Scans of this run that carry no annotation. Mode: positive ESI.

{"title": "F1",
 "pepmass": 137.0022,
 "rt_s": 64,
 "mz": [97.9944, 100.0032, 101.0113, 102.8679, 105.9794, 106.9999, 107.9957, 108.0153, 109.0603, 116.0056, 116.9307, 117.0063, 117.0386, 118.0246, 119.9785, 124.0297, 125.0104],
 "intensity": [629, 116, 91, 80, 104, 999, 53, 116, 78, 872, 85, 104, 119, 95, 91, 95, 129]}

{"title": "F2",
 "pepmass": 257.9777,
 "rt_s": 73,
 "mz": [105.9138, 120.9242, 134.9565, 146.0681, 149.0610, 149.9444, 152.9637, 153.1242, 156.9527, 164.9814, 165.1579, 170.0090, 178.9457, 179.9538, 180.9464, 181.1197, 187.0491, 189.1617, 196.9584, 197.9748, 198.0333, 205.0055, 212.9673, 219.9105, 221.0127, 229.1516, 236.1086, 252.9612],
 "intensity": [64, 64, 416, 76, 69, 62, 100, 64, 66, 66, 91, 69, 999, 140, 119, 75, 70, 64, 152, 62, 69, 66, 62, 65, 73, 70, 75, 65]}

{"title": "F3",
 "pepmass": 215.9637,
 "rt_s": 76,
 "mz": [50.9201, 97.9931, 99.9859, 106.9988, 107.9968, 109.0001, 116.0061, 117.0012, 118.9280, 123.0278, 129.9910, 134.0129, 135.1118, 136.9524, 137.0009, 137.9998, 139.9922, 140.9120, 146.0070, 146.8511, 148.0013, 158.9538, 176.0084, 176.9366, 177.0072, 178.0051, 198.9672, 214.1178],
 "intensity": [61, 128, 64, 271, 75, 68, 138, 75, 67, 72, 61, 70, 70, 61, 999, 162, 65, 57, 679, 71, 79, 61, 292, 71, 64, 121, 65, 56]}

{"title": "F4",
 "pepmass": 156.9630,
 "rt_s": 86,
 "mz": [55.0775, 97.9946, 98.9910, 99.9907, 100.0296, 100.0893, 106.9988, 107.9969, 113.9609, 115.9003, 116.0051, 116.9774, 117.0028, 118.9388, 125.0066, 126.0035, 133.0285, 134.9769, 136.9058, 137.0014, 137.9984, 138.9970, 143.9807, 145.0046, 146.0058, 147.0023, 148.0060, 155.0809],
 "intensity": [55, 751, 55, 73, 62, 59, 714, 68, 75, 72, 663, 56, 141, 53, 56, 66, 67, 57, 69, 999, 97, 113, 55, 69, 464, 132, 63, 59]}

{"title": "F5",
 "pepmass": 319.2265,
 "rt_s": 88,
 "mz": [96.1194, 105.8563, 134.9784, 146.0054, 149.9539, 161.9609, 161.9863, 162.9727, 163.9760, 164.9692, 165.9720, 170.0113, 170.9702, 180.9550, 180.9840, 181.9910, 182.9776, 198.9954, 202.9814, 239.9723, 240.9885, 241.9904, 242.9832, 244.0794, 258.9952, 260.9938, 276.8996, 281.1114],
 "intensity": [33, 43, 32, 64, 37, 45, 39, 999, 69, 39, 39, 34, 39, 50, 300, 42, 49, 42, 57, 39, 384, 64, 61, 51, 64, 45, 32, 46]}

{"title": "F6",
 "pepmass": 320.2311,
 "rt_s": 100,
 "mz": [147.9527, 162.9732, 163.9682, 164.9734, 166.9716, 180.9848, 181.9914, 182.9822, 198.9965, 203.9555, 203.9981, 225.0041, 240.9862, 241.1166, 241.9855, 242.9821, 244.1699, 244.9809, 245.1505, 250.0608, 258.9951],
 "intensity": [45, 999, 53, 79, 51, 418, 71, 75, 46, 46, 51, 57, 560, 51, 44, 106, 43, 62, 75, 64, 45]}

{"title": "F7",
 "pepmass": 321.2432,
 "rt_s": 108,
 "mz": [45.9061, 84.8789, 85.1156, 151.8929, 160.1351, 162.9738, 163.9770, 166.9768, 172.0651, 176.0032, 180.9859, 184.9754, 198.9977, 201.1683, 204.9543, 210.9724, 240.1378, 240.9882, 241.2122, 241.9905, 242.9844, 244.1019, 244.9854, 252.1200, 259.0032, 280.9249, 319.2203, 321.2396],
 "intensity": [94, 85, 99, 94, 65, 999, 161, 60, 59, 62, 444, 67, 72, 62, 73, 106, 72, 133, 91, 116, 161, 65, 142, 59, 78, 85, 174, 85]}

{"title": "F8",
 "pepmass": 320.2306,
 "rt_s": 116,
 "mz": [134.9775, 160.1326, 162.9724, 163.8968, 163.9759, 164.9689, 165.0019, 166.0568, 166.9677, 180.8895, 180.9844, 198.9923, 238.8965, 240.9094, 240.9433, 240.9878, 241.9911, 242.9796, 243.9574, 258.9996, 314.8794, 320.2314],
 "intensity": [67, 60, 999, 55, 63, 55, 100, 52, 63, 57, 281, 57, 48, 53, 51, 545, 135, 86, 72, 90, 48, 48]}

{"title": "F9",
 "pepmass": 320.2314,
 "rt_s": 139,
 "mz": [89.9583, 107.0907, 161.9636, 162.9727, 163.9766, 164.9655, 166.8990, 180.9821, 181.9832, 198.9947, 240.9881, 241.9871, 242.9835, 243.9771, 259.9970, 274.0790, 279.0468, 285.2174, 299.8943, 311.2314],
 "intensity": [112, 62, 71, 999, 45, 73, 76, 243, 76, 56, 384, 67, 54, 67, 51, 71, 79, 67, 68, 71]}

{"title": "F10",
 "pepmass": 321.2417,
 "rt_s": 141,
 "mz": [141.0089, 147.9480, 159.0894, 162.9725, 163.9776, 164.9696, 171.1164, 180.9828, 182.9835, 184.9648, 188.1342, 222.9373, 225.1391, 240.9883, 241.9920, 242.2490, 242.9797, 244.9760, 262.0437, 306.0886, 319.1800, 319.2317, 321.2416],
 "intensity": [106, 89, 85, 999, 93, 243, 114, 231, 83, 80, 112, 78, 76, 279, 159, 83, 171, 106, 89, 106, 70, 129, 51]}

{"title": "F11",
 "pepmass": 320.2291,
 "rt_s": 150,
 "mz": [137.0014, 159.0894, 162.9735, 163.9749, 164.9676, 166.9918, 173.0012, 176.9949, 180.9832, 181.9968, 182.9776, 193.1185, 200.9710, 200.9907, 240.9872, 244.0023, 244.9828, 252.9489, 256.0921, 258.9905, 276.9897, 291.9387, 300.2118],
 "intensity": [84, 74, 999, 82, 115, 71, 74, 92, 283, 66, 68, 55, 58, 89, 504, 70, 60, 82, 60, 68, 74, 74, 65]}

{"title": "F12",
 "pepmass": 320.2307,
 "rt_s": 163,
 "mz": [115.8404, 123.1184, 134.9846, 147.9456, 162.9735, 164.9740, 180.9825, 182.1123, 182.9808, 188.1260, 195.0288, 204.0097, 213.0068, 221.8571, 221.9964, 240.9894, 241.9955, 242.9789, 243.0116, 244.2573, 244.8797, 259.0005, 259.0562, 288.0616, 302.1114, 318.2223, 318.3927],
 "intensity": [102, 111, 70, 70, 999, 125, 326, 84, 98, 74, 76, 86, 86, 78, 100, 694, 66, 54, 113, 78, 96, 78, 86, 119, 100, 90, 76]}

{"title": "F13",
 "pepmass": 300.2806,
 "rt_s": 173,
 "mz": [105.0676, 123.1160, 134.9845, 149.9663, 150.9770, 171.1266, 179.9565, 181.1251, 195.0397, 204.0834, 213.9982, 220.0839, 220.1026, 221.1045, 223.9489, 235.1616, 236.0933, 240.9857, 241.9515, 244.1388, 245.1536, 252.0663, 254.0983, 275.2004, 281.1418, 285.1033, 298.1359, 300.2782],
 "intensity": [93, 87, 79, 86, 82, 105, 81, 111, 89, 79, 86, 91, 93, 82, 86, 135, 82, 81, 82, 89, 86, 79, 113, 84, 87, 79, 135, 999]}

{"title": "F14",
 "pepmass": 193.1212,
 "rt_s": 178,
 "mz": [97.9900, 104.9596, 105.0718, 107.0125, 109.0978, 114.1416, 115.0535, 121.1017, 123.0830, 133.0923, 133.9599, 134.9787, 136.0619, 137.0643, 139.0401, 146.0034, 146.0515, 147.0803, 152.0427, 158.0318, 162.0652, 162.1006, 170.0169, 173.0326, 182.9996, 185.0081, 191.1379, 193.1194],
 "intensity": [59, 50, 60, 52, 61, 53, 56, 50, 54, 72, 53, 101, 54, 56, 61, 60, 52, 65, 60, 55, 59, 52, 54, 65, 58, 52, 56, 999]}

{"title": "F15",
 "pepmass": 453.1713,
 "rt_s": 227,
 "mz": [100.9411, 127.0352, 159.1165, 171.1159, 199.0224, 227.8396, 237.0755, 239.8599, 249.1673, 252.0406, 253.1033, 279.1195, 285.2876, 290.1418, 317.8984, 318.9322, 364.0696, 370.9943, 373.1633, 374.2328, 374.8991, 378.1855, 405.1732, 433.2234, 434.8570, 437.1259, 446.4833, 453.1678],
 "intensity": [82, 84, 78, 84, 78, 84, 87, 91, 87, 89, 70, 85, 103, 84, 76, 99, 99, 89, 76, 85, 87, 89, 89, 78, 85, 74, 78, 999]}

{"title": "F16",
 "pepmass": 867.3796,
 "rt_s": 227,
 "mz": [137.0965, 149.1070, 323.1180, 326.3780, 379.2040, 397.2048, 437.1941, 438.2187, 453.1662, 454.1699, 455.1664, 457.1626],
 "intensity": [38, 41, 31, 37, 31, 31, 139, 36, 999, 328, 152, 37]}

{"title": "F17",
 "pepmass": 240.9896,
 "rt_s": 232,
 "mz": [116.9760, 130.9864, 135.0860, 141.0251, 141.0511, 144.0904, 162.9745, 163.0768, 163.9766, 164.8100, 168.0914, 174.0363, 179.7881, 180.9833, 181.0884, 181.1302, 181.9892, 182.0689, 183.0046, 187.1578, 191.0824, 192.9964, 195.0338, 195.0644, 215.1728, 225.1830, 239.1639, 240.9899],
 "intensity": [53, 58, 64, 79, 77, 52, 999, 58, 56, 54, 54, 59, 59, 209, 63, 76, 54, 70, 56, 85, 52, 59, 63, 59, 54, 52, 104, 56]}

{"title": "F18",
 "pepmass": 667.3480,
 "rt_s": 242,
 "mz": [149.0902, 153.0553, 167.0970, 177.0442, 216.0701, 221.1133, 226.7778, 232.1074, 235.0913, 318.0763, 332.9403, 337.8973, 345.1673, 346.1718, 350.1146, 369.0883, 377.8803, 391.1955, 417.2075, 437.1805, 438.1936, 458.7112, 471.7257, 493.1964, 509.7928, 605.1147, 611.9781, 644.7260],
 "intensity": [72, 69, 103, 79, 68, 80, 87, 63, 64, 79, 68, 92, 999, 254, 69, 92, 71, 74, 63, 82, 105, 76, 72, 71, 76, 79, 63, 64]}

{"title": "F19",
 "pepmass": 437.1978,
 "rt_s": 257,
 "mz": [125.0580, 125.9789, 140.1451, 144.1001, 163.1090, 164.0803, 191.1454, 244.1232, 262.1819, 263.1251, 263.9184, 282.9030, 299.0367, 300.1528, 315.1760, 333.1946, 335.1482, 347.1377, 347.7169, 352.1135, 361.1596, 361.2277, 362.3974, 392.8150, 418.1755, 434.2011, 435.2367, 437.1931],
 "intensity": [120, 80, 95, 97, 87, 95, 80, 91, 93, 80, 91, 89, 91, 91, 82, 99, 91, 82, 87, 93, 91, 84, 104, 93, 97, 118, 245, 999]}

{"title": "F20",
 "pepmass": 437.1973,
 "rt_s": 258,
 "mz": [124.9978, 129.0101, 165.0708, 167.0738, 171.0770, 211.0994, 217.0921, 220.1051, 247.1310, 255.0893, 257.1021, 261.1579, 303.1597, 305.1743, 338.3068, 344.1373, 349.1505, 361.1895, 363.1249, 363.2135, 367.6595, 379.9216, 396.3013, 397.0940, 434.2484, 435.2297, 435.3969, 437.1920],
 "intensity": [78, 64, 69, 93, 80, 75, 70, 60, 121, 66, 60, 64, 63, 89, 67, 78, 73, 61, 86, 106, 61, 63, 92, 86, 69, 167, 77, 999]}

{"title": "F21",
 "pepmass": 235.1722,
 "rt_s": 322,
 "mz": [118.9818, 123.0869, 139.1076, 140.9185, 154.9416, 155.0432, 160.1824, 161.0577, 168.9280, 171.1130, 179.1067, 180.1081, 205.1017, 213.0814, 213.9188, 215.0804, 233.0414, 235.1697],
 "intensity": [53, 54, 63, 56, 50, 49, 61, 60, 59, 94, 137, 68, 56, 56, 52, 53, 61, 999]}

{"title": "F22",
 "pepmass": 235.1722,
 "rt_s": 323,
 "mz": [71.0588, 82.9372, 99.0128, 111.9386, 122.0558, 123.1223, 126.9701, 134.0654, 135.0327, 137.8501, 144.0520, 145.9500, 151.0060, 154.9418, 164.0799, 179.1076, 180.1056, 182.0740, 184.9641, 194.9336, 202.0862, 215.9585, 220.0990, 233.1085, 235.1692],
 "intensity": [37, 37, 37, 31, 33, 47, 45, 38, 31, 37, 43, 33, 35, 34, 36, 134, 37, 37, 31, 36, 30, 35, 32, 28, 999]}

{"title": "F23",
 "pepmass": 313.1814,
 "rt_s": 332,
 "mz": [107.9735, 111.8605, 113.0973, 135.0740, 137.8499, 155.0009, 162.9726, 171.0738, 196.0518, 213.1828, 221.9892, 229.2049, 231.1463, 233.1233, 235.0873, 237.1484, 239.0493, 243.1189, 246.9131, 255.2824, 256.0621, 265.1830, 270.9138, 271.0420, 289.1453, 291.0503, 311.1423, 313.1772],
 "intensity": [28, 29, 33, 26, 51, 33, 27, 30, 27, 34, 37, 31, 45, 33, 34, 37, 42, 26, 42, 31, 29, 46, 32, 33, 35, 34, 32, 999]}

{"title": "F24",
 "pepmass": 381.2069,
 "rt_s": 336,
 "mz": [109.1035, 120.0870, 135.0000, 179.1317, 185.1668, 188.9174, 191.1065, 193.0925, 209.0564, 229.0843, 234.1240, 235.1513, 251.1307, 254.9709, 271.9076, 283.1898, 291.1249, 303.0528, 307.1880, 313.1851, 327.1685, 333.1859, 336.8796, 353.1800, 359.1790, 379.1753, 379.2766, 381.2024],
 "intensity": [79, 93, 101, 91, 81, 91, 85, 77, 79, 111, 127, 79, 85, 85, 81, 79, 91, 83, 91, 101, 95, 99, 111, 87, 95, 155, 91, 999]}

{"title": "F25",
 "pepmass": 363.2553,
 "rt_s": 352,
 "mz": [116.8961, 123.1199, 135.1250, 149.0580, 158.9656, 172.1193, 198.9550, 203.1085, 205.1130, 209.0422, 209.1487, 219.1754, 226.9637, 227.9683, 231.1494, 233.1568, 253.1122, 258.2067, 275.2092, 277.1506, 294.9474, 299.2040, 317.2061, 319.1408, 339.1923, 361.1810, 361.2311, 363.2511],
 "intensity": [41, 59, 40, 44, 54, 45, 43, 47, 41, 41, 44, 56, 45, 44, 44, 46, 67, 67, 56, 41, 59, 41, 45, 50, 68, 45, 161, 999]}

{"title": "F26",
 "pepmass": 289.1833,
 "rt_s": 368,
 "mz": [98.0956, 105.0688, 134.1108, 135.0796, 146.1055, 149.1304, 160.1289, 161.1328, 162.9746, 173.0991, 177.0940, 180.8292, 191.1396, 191.1609, 212.9904, 219.0939, 219.1781, 220.9330, 229.0956, 229.1573, 229.1860, 239.9232, 247.1633, 249.1721, 249.9172, 251.7674, 286.3154, 287.3129],
 "intensity": [440, 569, 469, 529, 469, 599, 489, 459, 450, 529, 559, 599, 479, 659, 609, 689, 500, 529, 639, 500, 549, 579, 999, 510, 559, 519, 510, 639]}

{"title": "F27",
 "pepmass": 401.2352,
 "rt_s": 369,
 "mz": [153.1209, 169.0285, 178.9983, 182.9499, 199.1287, 208.7542, 215.1718, 227.1033, 232.2790, 236.1348, 256.9255, 276.0546, 279.9036, 283.2564, 305.1054, 308.3363, 313.1531, 320.9301, 335.2302, 338.9352, 340.6594, 365.1702, 396.9019, 397.2866, 399.2075, 399.3192, 399.4514, 401.2309],
 "intensity": [27, 20, 20, 20, 23, 27, 24, 21, 25, 20, 20, 25, 27, 24, 29, 23, 23, 21, 22, 25, 23, 21, 25, 22, 57, 29, 23, 999]}

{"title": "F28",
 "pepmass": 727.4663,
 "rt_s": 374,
 "mz": [46.0746, 137.0610, 168.8707, 181.1240, 195.1052, 197.0895, 203.1422, 221.1180, 290.9174, 301.1421, 315.1930, 329.1662, 376.2011, 401.2392, 435.6648, 441.3868, 455.1734, 468.1638, 471.1095, 479.9104, 568.3965, 586.8152, 657.1316, 723.3909, 724.5089, 727.4634],
 "intensity": [91, 97, 106, 102, 95, 104, 79, 129, 95, 95, 88, 131, 82, 120, 84, 86, 109, 82, 104, 79, 79, 79, 79, 82, 54, 999]}

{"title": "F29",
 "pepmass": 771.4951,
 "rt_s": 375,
 "mz": [161.0625, 175.0769, 209.0737, 226.9536, 228.0703, 249.1949, 288.9167, 301.1485, 302.1477, 312.2068, 349.9977, 353.2332, 372.1671, 463.2084, 489.2863, 496.5767, 571.5521, 628.5544, 655.1749, 671.3400, 699.0738, 705.0165, 707.1371, 707.8570, 737.2838, 737.3756, 741.9547, 771.4849],
 "intensity": [66, 63, 69, 77, 85, 80, 101, 73, 62, 66, 62, 66, 63, 63, 76, 65, 63, 77, 63, 69, 65, 66, 73, 68, 71, 73, 84, 999]}

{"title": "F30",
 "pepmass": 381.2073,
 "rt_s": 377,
 "mz": [135.0808, 141.0931, 147.9906, 177.1633, 192.9348, 203.0288, 251.0359, 253.1182, 253.1942, 255.2027, 261.2822, 266.8999, 300.1409, 301.1406, 302.1451, 303.1440, 308.1338, 337.2101, 338.2065, 339.1441, 342.1892, 343.2301, 359.2239, 362.2781, 379.0864, 379.1988, 379.2439, 379.2763],
 "intensity": [107, 55, 77, 55, 52, 61, 52, 52, 58, 52, 52, 59, 55, 999, 328, 74, 62, 209, 56, 56, 69, 52, 66, 52, 74, 52, 62, 59]}

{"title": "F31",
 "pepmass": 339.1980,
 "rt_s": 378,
 "mz": [93.0723, 131.0806, 145.0982, 149.1330, 150.1444, 159.1191, 171.1090, 173.1343, 175.1497, 177.1613, 187.1460, 191.1770, 193.1909, 199.1062, 199.1443, 231.1368, 245.1500, 267.1599, 283.2036, 301.1385, 301.2153, 302.2188, 303.2299, 319.2310, 320.2338, 337.1864, 337.2390, 339.1931],
 "intensity": [128, 169, 165, 122, 126, 174, 158, 135, 145, 282, 145, 211, 124, 159, 150, 165, 200, 159, 198, 337, 699, 204, 180, 326, 122, 135, 284, 999]}

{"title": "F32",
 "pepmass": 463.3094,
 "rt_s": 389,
 "mz": [93.0726, 125.0620, 127.0417, 128.0621, 142.0785, 155.0853, 156.0810, 159.1163, 165.0346, 171.0766, 186.0829, 215.0865, 219.0933, 222.0784, 229.1840, 268.1471, 324.6790, 337.1660, 337.2344, 345.0638, 377.1989, 385.1833, 395.8607, 401.2043, 429.8202, 437.2541, 448.2463, 463.3041],
 "intensity": [21, 19, 16, 19, 18, 19, 15, 15, 16, 16, 17, 25, 16, 19, 17, 17, 14, 40, 18, 17, 19, 20, 15, 15, 22, 16, 15, 999]}

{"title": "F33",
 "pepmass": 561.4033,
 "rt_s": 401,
 "mz": [187.0371, 211.1128, 217.9157, 226.0487, 227.0702, 232.8130, 270.3179, 279.1980, 286.3158, 294.3626, 302.2821, 307.2468, 333.1235, 337.1749, 337.2663, 365.2726, 407.0844, 408.8571, 421.2063, 422.8294, 424.8639, 427.2071, 428.2072, 461.1924, 470.8113, 486.9858, 521.2896, 523.2726],
 "intensity": [630, 630, 569, 768, 707, 630, 692, 569, 999, 861, 584, 676, 676, 722, 737, 692, 614, 799, 614, 645, 722, 584, 661, 799, 676, 722, 645, 737]}

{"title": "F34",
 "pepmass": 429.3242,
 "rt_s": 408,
 "mz": [123.0467, 145.1042, 149.0479, 176.0363, 177.1153, 225.1279, 226.9529, 261.1049, 269.1214, 281.0931, 290.9341, 294.9380, 303.0471, 303.0782, 316.8862, 343.2202, 348.2491, 355.1874, 360.9681, 363.9309, 367.2148, 371.1763, 409.8352, 410.3188, 415.8724, 427.1958, 427.2364, 427.2654],
 "intensity": [336, 352, 400, 328, 400, 400, 999, 631, 304, 280, 320, 320, 288, 304, 312, 328, 407, 320, 288, 320, 432, 392, 312, 296, 312, 304, 935, 887]}

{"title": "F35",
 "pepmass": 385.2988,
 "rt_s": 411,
 "mz": [161.1379, 167.0316, 172.9500, 184.0577, 189.0920, 211.1098, 219.1395, 231.8876, 234.1295, 254.1003, 258.2731, 265.1369, 289.1885, 303.1233, 309.1333, 313.1892, 321.9119, 326.6748, 337.0432, 340.1046, 341.2028, 343.2277, 357.1556, 362.9673, 371.7479, 382.2231, 383.2133, 383.2626],
 "intensity": [683, 701, 789, 736, 771, 842, 999, 754, 824, 911, 754, 964, 806, 736, 683, 736, 771, 806, 683, 842, 842, 771, 964, 736, 806, 946, 894, 771]}

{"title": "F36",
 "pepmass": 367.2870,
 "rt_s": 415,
 "mz": [147.0767, 152.0391, 166.1736, 201.0879, 215.0227, 225.0324, 232.9312, 233.1956, 234.8274, 264.9198, 278.2110, 279.1013, 286.8920, 287.3065, 288.8999, 289.9003, 292.9335, 295.2611, 301.8876, 308.1472, 309.2026, 326.2073, 327.2361, 338.0852, 361.8610, 365.1457, 365.2153],
 "intensity": [436, 323, 511, 999, 406, 285, 300, 278, 345, 278, 368, 263, 886, 285, 225, 308, 488, 323, 263, 278, 285, 345, 293, 293, 270, 706, 330]}

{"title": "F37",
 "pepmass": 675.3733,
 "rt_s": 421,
 "mz": [109.0949, 122.1059, 146.0191, 163.0078, 165.0903, 165.1466, 187.1133, 205.0840, 213.1417, 226.9592, 247.0878, 283.3031, 286.3124, 302.8671, 341.2214, 345.2321, 349.1751, 350.1775, 351.1766, 369.1434, 390.2057, 404.9990, 544.2005, 570.2054, 601.9331, 642.1071],
 "intensity": [65, 65, 52, 73, 53, 56, 65, 55, 50, 55, 52, 58, 63, 58, 52, 45, 999, 226, 104, 65, 53, 52, 63, 55, 72, 88]}

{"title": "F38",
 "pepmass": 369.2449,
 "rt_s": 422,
 "mz": [107.9714, 137.0565, 149.1308, 152.0566, 171.0815, 173.0080, 202.7597, 214.9210, 221.0472, 225.0299, 239.1231, 241.1183, 251.1433, 256.2690, 267.7265, 272.9225, 288.2660, 301.1384, 301.2075, 307.2194, 321.2138, 324.3273, 327.1993, 328.2018, 329.2416, 367.1554, 367.1927, 367.2798],
 "intensity": [71, 50, 56, 47, 46, 57, 59, 70, 53, 45, 50, 53, 45, 46, 60, 52, 58, 47, 56, 49, 53, 49, 59, 53, 53, 45, 66, 999]}

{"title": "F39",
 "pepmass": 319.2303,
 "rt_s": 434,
 "mz": [96.0897, 111.0493, 119.0864, 121.1044, 135.1158, 149.1314, 157.1023, 162.9732, 163.1481, 169.0877, 199.1473, 201.1628, 205.1249, 205.1971, 206.1983, 219.1309, 229.1960, 231.2138, 245.1514, 245.2314, 255.2093, 263.1642, 273.2249, 274.2177, 301.2162, 302.2171, 317.2042, 319.2280],
 "intensity": [106, 123, 123, 131, 141, 106, 116, 111, 153, 153, 165, 126, 119, 246, 106, 106, 135, 151, 217, 114, 136, 140, 232, 118, 999, 175, 106, 728]}

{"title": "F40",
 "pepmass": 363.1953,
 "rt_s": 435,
 "mz": [133.0646, 145.1021, 149.0579, 157.9934, 165.0906, 165.1366, 171.0841, 184.0905, 185.1315, 235.1329, 261.1601, 264.1144, 271.2122, 273.2316, 278.1552, 286.3025, 287.1562, 287.3058, 298.9803, 320.2365, 324.8973, 330.8577, 333.2512, 343.2195, 344.2320, 361.1810, 361.2325, 363.1905],
 "intensity": [48, 58, 48, 48, 53, 50, 58, 56, 65, 56, 57, 71, 62, 65, 47, 159, 50, 53, 60, 53, 50, 51, 50, 55, 57, 50, 251, 999]}

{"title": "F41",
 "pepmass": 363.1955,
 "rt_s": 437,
 "mz": [99.0502, 112.0668, 133.0913, 137.1334, 163.0973, 189.1209, 201.1646, 210.1081, 216.1014, 217.0503, 235.1150, 235.1361, 239.0616, 259.8978, 273.2335, 286.3095, 287.3106, 297.1673, 308.1477, 315.1933, 319.2331, 325.2061, 333.0660, 347.1849, 355.2033, 361.1925, 361.2365, 363.1907],
 "intensity": [41, 39, 54, 42, 55, 46, 53, 39, 41, 40, 53, 40, 47, 39, 39, 159, 49, 73, 45, 39, 42, 45, 41, 39, 50, 42, 437, 999]}

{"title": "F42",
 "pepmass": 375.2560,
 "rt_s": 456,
 "mz": [132.9842, 151.0423, 165.1238, 177.0892, 239.1015, 250.9414, 255.0947, 267.0593, 321.1595, 331.2379, 336.1748, 340.2373, 341.1373, 372.2648, 373.2118],
 "intensity": [999, 735, 659, 697, 811, 773, 830, 999, 773, 659, 716, 830, 773, 659, 792]}

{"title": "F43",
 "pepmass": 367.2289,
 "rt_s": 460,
 "mz": [91.8630, 111.1292, 123.1177, 125.0909, 134.0675, 155.0356, 158.1111, 205.1130, 205.1586, 240.0782, 247.0977, 268.2251, 270.1483, 279.1643, 287.3123, 297.0840, 297.9765, 299.1010, 303.9112, 305.2588, 315.0335, 323.1709, 326.6865, 328.1449, 344.1768, 345.1966, 365.1350, 365.2673],
 "intensity": [211, 242, 232, 242, 221, 247, 283, 216, 242, 237, 242, 252, 263, 247, 293, 263, 293, 237, 242, 283, 324, 216, 273, 263, 227, 365, 360, 999]}

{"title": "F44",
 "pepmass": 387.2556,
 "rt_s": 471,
 "mz": [117.0682, 146.1132, 147.1108, 149.0215, 159.1186, 164.0770, 196.7630, 217.1188, 218.1263, 232.9318, 249.9230, 255.0376, 258.1571, 258.1906, 273.1166, 273.1495, 288.1647, 292.0186, 297.1508, 299.1641, 300.1644, 319.2280, 320.2224, 344.2062, 365.3836, 369.2357, 385.2303, 385.2977],
 "intensity": [79, 122, 86, 76, 74, 76, 81, 162, 113, 78, 101, 95, 110, 74, 111, 218, 89, 74, 79, 999, 159, 118, 74, 74, 74, 236, 125, 137]}

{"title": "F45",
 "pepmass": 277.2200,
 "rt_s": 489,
 "mz": [107.0870, 121.1011, 122.1019, 129.0730, 131.0863, 133.0982, 135.0771, 135.1170, 145.0996, 147.1180, 149.1325, 157.1018, 157.1267, 159.1161, 176.1135, 184.1312, 187.1422, 188.0951, 189.1637, 197.0452, 203.1818, 213.1659, 215.9348, 221.9123, 231.1750, 232.1763, 259.2055, 263.1163],
 "intensity": [336, 645, 155, 158, 149, 381, 223, 565, 211, 422, 250, 149, 146, 146, 155, 134, 140, 178, 437, 137, 199, 354, 146, 155, 999, 140, 137, 152]}

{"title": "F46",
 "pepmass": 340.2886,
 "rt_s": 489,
 "mz": [108.0956, 109.1035, 119.0881, 123.1169, 137.1302, 145.1023, 160.1320, 169.0237, 177.1609, 200.1639, 206.9012, 214.0148, 217.2030, 225.7801, 235.2065, 294.2473, 294.3190, 297.0464, 297.2183, 298.2725, 299.2011, 300.2018, 302.2137, 306.1462, 321.2063, 338.2213, 338.3462, 340.2848],
 "intensity": [55, 68, 55, 64, 61, 71, 56, 79, 67, 76, 56, 61, 61, 53, 58, 68, 71, 55, 127, 104, 157, 86, 105, 82, 90, 53, 68, 999]}

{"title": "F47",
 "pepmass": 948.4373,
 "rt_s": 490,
 "mz": [319.2332, 350.8995, 356.9046, 392.8805, 403.1317, 449.1692, 495.2962, 515.2785, 555.3307, 594.4241, 639.2776, 664.9307, 747.3369, 778.2642, 785.2922, 817.3173, 829.3806, 839.8475, 847.3771, 848.3464, 868.4102, 887.4228, 901.3480, 916.4434, 930.4252, 931.4274, 943.9691, 948.4295],
 "intensity": [66, 71, 79, 72, 67, 84, 69, 94, 77, 74, 71, 84, 98, 81, 92, 77, 66, 72, 67, 99, 74, 76, 79, 71, 71, 69, 72, 999]}

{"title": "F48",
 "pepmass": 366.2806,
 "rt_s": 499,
 "mz": [106.0588, 107.0799, 151.1451, 173.1339, 184.8880, 201.0743, 204.0853, 204.1308, 216.9214, 220.9349, 250.0723, 259.2053, 269.1874, 276.1486, 277.1804, 283.0626, 285.0046, 286.3113, 287.1454, 288.1783, 288.3100, 301.1834, 336.1750, 346.2993, 347.2592, 363.2464, 364.2422, 366.2760],
 "intensity": [72, 54, 77, 64, 61, 69, 46, 51, 54, 46, 48, 61, 54, 64, 69, 67, 52, 71, 52, 47, 48, 103, 48, 53, 48, 50, 54, 999]}

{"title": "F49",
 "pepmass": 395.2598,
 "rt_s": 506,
 "mz": [81.0109, 113.1057, 123.1154, 188.1495, 191.1477, 191.1808, 230.1578, 243.1311, 247.1601, 256.9002, 257.1043, 259.0706, 267.8958, 282.8314, 307.0554, 319.2171, 328.1879, 344.1655, 345.1261, 353.1582, 353.7906, 357.2127, 358.2101, 361.0369, 384.3942, 392.4385, 393.2372, 395.2545],
 "intensity": [82, 133, 94, 79, 79, 75, 73, 71, 80, 75, 77, 112, 73, 73, 96, 77, 92, 79, 71, 94, 86, 86, 79, 71, 84, 75, 465, 999]}

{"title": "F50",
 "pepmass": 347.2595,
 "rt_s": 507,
 "mz": [87.1153, 107.0862, 117.0676, 119.0814, 123.1110, 143.0678, 143.0954, 153.0840, 189.1635, 199.1120, 199.1738, 241.1986, 247.1635, 248.1434, 249.9336, 267.2902, 272.2948, 288.9251, 303.2307, 304.2296, 307.2020, 308.2065, 326.2151, 329.2162, 337.7164, 345.1477, 345.2424, 347.2569],
 "intensity": [53, 54, 51, 52, 62, 53, 54, 51, 54, 54, 53, 53, 57, 54, 53, 60, 57, 86, 152, 66, 58, 96, 69, 64, 60, 62, 394, 999]}

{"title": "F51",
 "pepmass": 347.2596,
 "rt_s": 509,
 "mz": [90.9762, 107.0860, 137.0284, 143.9751, 149.1283, 177.1182, 181.0866, 187.1497, 205.1602, 233.2172, 235.1297, 236.1746, 241.1954, 249.9303, 264.2048, 281.2137, 283.2062, 289.9577, 290.0899, 303.2276, 305.2549, 307.2081, 308.2012, 312.0377, 344.2133, 345.1747, 345.2401, 347.2549],
 "intensity": [70, 62, 57, 60, 65, 56, 67, 73, 118, 56, 67, 65, 59, 75, 57, 62, 54, 59, 90, 201, 65, 65, 62, 54, 57, 57, 499, 999]}

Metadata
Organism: Cyanobacteria
MS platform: maXis
Preparation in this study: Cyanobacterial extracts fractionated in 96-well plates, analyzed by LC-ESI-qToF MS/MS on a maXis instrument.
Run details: method: LC-ESI-qToF MS/MS, maXis
Project: Cyanobacteria
MassIVE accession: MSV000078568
